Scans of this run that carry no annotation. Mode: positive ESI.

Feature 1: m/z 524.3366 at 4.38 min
m/z	146.0983	159.0523	160.0363	168.1051	177.1124	243.1384	255.1690	398.2059	464.3080	475.1978	478.3313	506.3360	507.3239	521.3635	522.2463	522.3163	522.3475	524.3361
I(rel)	2	2	1	1	2	1	2	4	2	1	2	2	2	2	3	2	3	100

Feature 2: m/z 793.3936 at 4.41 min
m/z	133.0853	148.0752	166.0904	199.1285	284.1420	343.1670	344.1664	351.2159	357.1726	370.1722	397.1604	545.2416	546.2457	552.2938	553.2985	591.3132	669.3106	793.3911
I(rel)	10	15	14	24	15	34	11	11	10	23	10	24	11	12	11	11	10	100

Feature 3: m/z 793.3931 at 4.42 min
m/z	89.0584	177.1123	221.1380	241.1334	247.1605	343.1651	344.1665	355.2664	357.1700	358.1670	370.1859	391.1952	514.1854	545.2388	546.2444	591.3126	791.3615	793.3939
I(rel)	12	12	16	7	8	27	9	8	15	11	10	8	8	14	13	8	11	100

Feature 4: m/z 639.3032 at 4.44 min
m/z	89.0597	102.0666	124.0794	133.0863	144.0799	146.0941	177.1082	221.1368	301.1563	302.1561	303.1524	329.1487	413.1694	429.1656	431.1805	516.2302	637.2913	639.3037
I(rel)	26	8	10	30	10	13	13	15	41	10	8	13	10	39	23	25	9	100

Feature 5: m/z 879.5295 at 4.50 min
m/z	243.1382	245.1552	263.2001	307.2416	335.2376	353.2478	354.2511	357.2789	358.2786	369.2383	371.2579	372.2587	389.2679	390.2695	405.2650	407.2766	408.2821	781.5538
I(rel)	11	10	8	18	22	84	19	70	16	14	47	12	59	13	16	100	32	10

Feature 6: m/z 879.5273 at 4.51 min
m/z	243.1361	245.1538	271.1696	307.2386	335.2366	353.2475	354.2514	357.2796	358.2787	369.2399	371.2559	387.2474	389.2674	390.2738	405.2627	407.2789	408.2806	631.3142
I(rel)	22	11	13	12	27	96	27	74	11	11	33	12	82	21	15	100	41	10

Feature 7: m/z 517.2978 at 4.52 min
m/z	131.0694	142.9372	145.0975	173.1334	212.1339	271.2020	381.3113	399.3242	459.3168	461.2769	462.2563	479.2875	480.2906	504.3251	514.3569	515.2726	515.3558	517.3002
I(rel)	6	9	5	4	4	5	4	10	5	7	4	10	4	4	5	4	5	100

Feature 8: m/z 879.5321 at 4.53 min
m/z	308.2423	325.2574	335.2366	353.2466	354.2523	357.2753	358.2804	371.2567	372.2620	389.2677	405.2661	407.2805	408.2802	506.2244	631.3174	632.3140	781.5676	782.5599
I(rel)	7	7	17	65	11	51	16	19	7	32	8	100	24	8	13	6	13	15

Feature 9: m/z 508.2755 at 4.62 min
m/z	86.0981	149.1291	184.1116	225.1657	231.1722	253.1091	283.2269	393.2027	404.2801	472.2401	474.2906	488.3234	489.3195	491.2649	492.3131	506.3298	506.4122	508.2755
I(rel)	21	22	21	21	21	23	20	29	20	26	19	22	24	21	36	20	25	100

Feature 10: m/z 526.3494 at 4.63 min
m/z	151.0728	166.1065	202.1310	208.1226	210.0631	221.1418	234.1617	237.1437	245.1743	253.1919	309.1393	373.1911	438.3195	447.3068	523.3433	524.2633	524.3496	526.3527
I(rel)	2	2	2	3	2	2	2	2	2	2	2	2	2	2	2	3	5	100

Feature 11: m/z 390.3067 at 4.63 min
m/z	133.1026	183.1165	184.1254	201.1604	253.1568	260.1705	271.1668	311.2047	335.2386	336.2455	337.2546	353.2472	354.2544	357.2867	358.2864	363.7072	371.2592	372.2648
I(rel)	13	18	15	10	15	10	20	11	22	17	15	100	38	16	10	10	74	24

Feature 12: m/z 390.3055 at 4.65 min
m/z	109.0969	117.0657	119.0883	159.1141	197.1292	227.1400	273.1871	319.2454	335.2333	336.2408	337.2548	353.2469	354.2521	355.2678	356.2673	357.2755	371.2558	372.2659
I(rel)	13	12	13	22	16	14	12	19	17	13	18	100	17	33	21	16	86	28

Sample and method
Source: Homo sapiens
Instrument: maXis
Study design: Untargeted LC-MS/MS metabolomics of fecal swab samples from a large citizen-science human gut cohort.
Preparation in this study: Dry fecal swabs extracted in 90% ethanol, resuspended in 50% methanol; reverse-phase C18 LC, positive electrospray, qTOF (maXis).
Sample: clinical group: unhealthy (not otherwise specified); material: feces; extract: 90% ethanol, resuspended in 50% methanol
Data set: AmericanGut3K dataset
